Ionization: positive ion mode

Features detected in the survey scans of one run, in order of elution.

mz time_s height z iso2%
100.513 1098 1.2e1 - -
102.954 1098 4.9e0 - -
114.973 1098 3.6e1 - -
112.962 1098 1.5e1 - -
126.980 1098 1.2e1 - -
193.931 1099 2.0e1 - -
294.886 1099 7.2e0 - -
119.960 1099 5.1e0 - -
310.854 1099 5.1e0 - -
101.970 1101 1.1e1 - -
107.074 1102 6.1e0 - -
125.970 1102 6.1e0 - -
248.863 1102 6.1e0 - -
102.093 1103 1.8e1 - -
117.974 1103 9.1e0 - -
115.968 1104 1.5e1 - -
107.956 1105 8.1e0 - -
416.743 1105 4.1e0 - -
160.986 1106 9.8e0 - -
182.988 1107 3.8e1 - -
185.990 1107 2.6e1 - -
193.924 1107 2.1e1 - -
126.976 1107 7.9e0 - -
112.969 1107 1.1e1 - -
137.971 1107 1.0e1 - -
163.954 1107 1.0e1 - -
156.979 1107 6.1e0 - -
238.953 1107 4.1e0 - -
118.949 1108 3.9e1 1 -
135.950 1109 2.1e1 - -
100.939 1109 1.6e1 - -
112.960 1109 9.9e0 - -
258.892 1109 3.9e1 - -
111.026 1109 9.1e0 - -
138.975 1109 5.1e0 - -
128.959 1110 3.8e1 - -
111.976 1110 2.0e1 - -
105.962 1110 7.1e0 - -
163.941 1110 1.0e1 - -
193.931 1111 1.3e1 - -
102.952 1111 5.1e0 - -
142.969 1112 4.1e1 - -
117.945 1112 3.0e1 - -
100.509 1112 5.1e0 - -
114.968 1112 2.1e1 - -
137.970 1112 8.1e0 - -
318.813 1112 6.1e0 - -
143.965 1113 3.8e1 - -
154.973 1113 1.3e1 - -
115.987 1113 5.5e0 - -
144.965 1114 9.1e0 - -
408.789 1115 1.7e1 - -
100.936 1115 1.7e1 - -
145.933 1116 2.4e1 - -
111.973 1116 9.7e0 - -
107.955 1116 1.4e1 - -
184.994 1117 1.4e1 - -
532.833 1117 4.1e0 - -
155.004 1117 3.9e1 - -
185.986 1117 1.7e1 - -
159.971 1118 2.5e1 - -
160.988 1118 1.1e1 - -
103.957 1118 4.1e0 - -
155.011 1118 3.1e1 - -
145.933 1119 3.8e1 - -
195.919 1119 6.7e0 - -
246.869 1119 2.7e1 - -
140.969 1119 1.1e1 - -
112.958 1119 1.0e1 - -
131.941 1119 5.1e0 - -
100.939 1120 1.8e1 - -
135.952 1120 2.4e1 - -
408.798 1120 1.6e1 - -
151.961 1121 4.1e0 - -
128.954 1122 3.8e1 - -
338.856 1122 5.1e0 - -
258.894 1122 3.2e1 - -
241.890 1122 1.4e1 - -
107.072 1122 7.1e0 - -
262.861 1123 1.1e1 - -
100.933 1124 1.4e1 - -
160.992 1124 1.8e1 - -
297.099 1124 6.1e0 - -
182.981 1125 2.2e1 - -
107.954 1125 1.1e1 - -
145.936 1125 3.1e1 - -
130.972 1126 2.9e1 - -
114.973 1126 1.1e1 - -
117.943 1127 3.7e1 - -
186.962 1127 2.2e1 - -
146.946 1128 1.8e1 - -
139.970 1128 4.1e1 - -
303.894 1128 8.1e0 - -
117.939 1129 3.5e1 - -
102.950 1129 6.1e0 - -
155.010 1130 3.4e1 - -
159.976 1130 2.1e1 - -
116.952 1130 4.4e0 - -
239.890 1130 4.1e0 - -
201.011 1130 1.8e1 - -
128.957 1131 2.7e1 - -
287.902 1131 8.8e0 - -
159.971 1133 1.7e1 - -
107.072 1133 8.5e0 - -
111.970 1133 8.1e0 - -
256.882 1133 5.1e0 - -
143.962 1134 3.6e1 - -
135.948 1134 2.9e1 - -
117.938 1134 3.0e1 - -
248.868 1134 5.1e0 - -
145.942 1135 3.1e1 - -
155.007 1135 2.4e1 - -
263.884 1135 1.1e1 - -
137.969 1135 5.1e0 - -
158.010 1137 4.5e0 - -
202.012 1137 4.1e0 - -
145.933 1137 2.7e1 - -
453.784 1137 5.1e0 - -
246.866 1138 1.4e1 - -
107.955 1139 1.4e1 - -
107.073 1140 6.1e0 - -
185.992 1141 1.4e1 - -
102.098 1141 2.0e1 - -
140.995 1141 7.1e0 - -
111.030 1141 6.1e0 - -
126.970 1141 4.5e0 - -
186.961 1142 2.1e1 - -
100.936 1142 1.7e1 - -
163.944 1142 1.3e1 - -
241.889 1142 9.1e0 - -
101.966 1142 5.8e0 - -
156.006 1142 7.5e0 - -
159.973 1144 1.6e1 - -
146.941 1144 1.5e1 - -
235.882 1144 7.1e0 - -
145.938 1144 3.4e1 - -
246.870 1144 8.1e0 - -
139.971 1145 2.3e1 - -
262.855 1145 6.2e0 - -
107.077 1145 4.6e0 - -
135.951 1145 3.5e1 - -
182.968 1147 7.6e0 - -
281.067 1147 4.1e0 - -
117.939 1148 3.5e1 - -
160.996 1148 2.0e1 - -
114.963 1148 7.1e0 - -
153.961 1148 4.1e0 - -
116.967 1149 4.4e0 - -
100.940 1149 1.2e1 - -
130.974 1150 2.2e1 - -
139.967 1150 2.1e1 - -
146.945 1150 1.9e1 - -
201.018 1150 1.3e1 - -
126.959 1150 5.1e0 - -
111.976 1151 7.1e0 - -
147.951 1151 5.1e0 - -
186.961 1152 1.7e1 - -
102.093 1152 1.6e1 - -
145.935 1152 3.1e1 - -
139.975 1152 2.0e1 - -
102.095 1152 1.6e1 - -
139.028 1152 9.1e0 - -
246.867 1152 7.1e0 - -
101.967 1152 5.1e0 - -
100.937 1153 1.0e1 - -
185.992 1154 1.1e1 - -
408.795 1154 9.1e0 - -
111.972 1155 6.1e0 - -
177.995 1155 5.1e0 - -
263.859 1155 6.1e0 - -
111.034 1158 5.1e0 - -
118.946 1158 4.4e1 - -
143.966 1159 2.4e1 - -
107.071 1159 7.1e0 - -
135.951 1159 3.5e1 - -
100.942 1160 1.1e1 - -
117.941 1160 3.7e1 - -
145.940 1160 2.8e1 - -
159.979 1160 9.1e0 - -
106.994 1161 4.1e0 - -
139.970 1161 2.0e1 - -
117.938 1163 3.5e1 - -
115.971 1164 5.1e0 - -
149.045 1164 4.1e0 - -
141.007 1166 5.1e0 - -
246.870 1166 5.1e0 - -
185.987 1167 2.2e1 - -
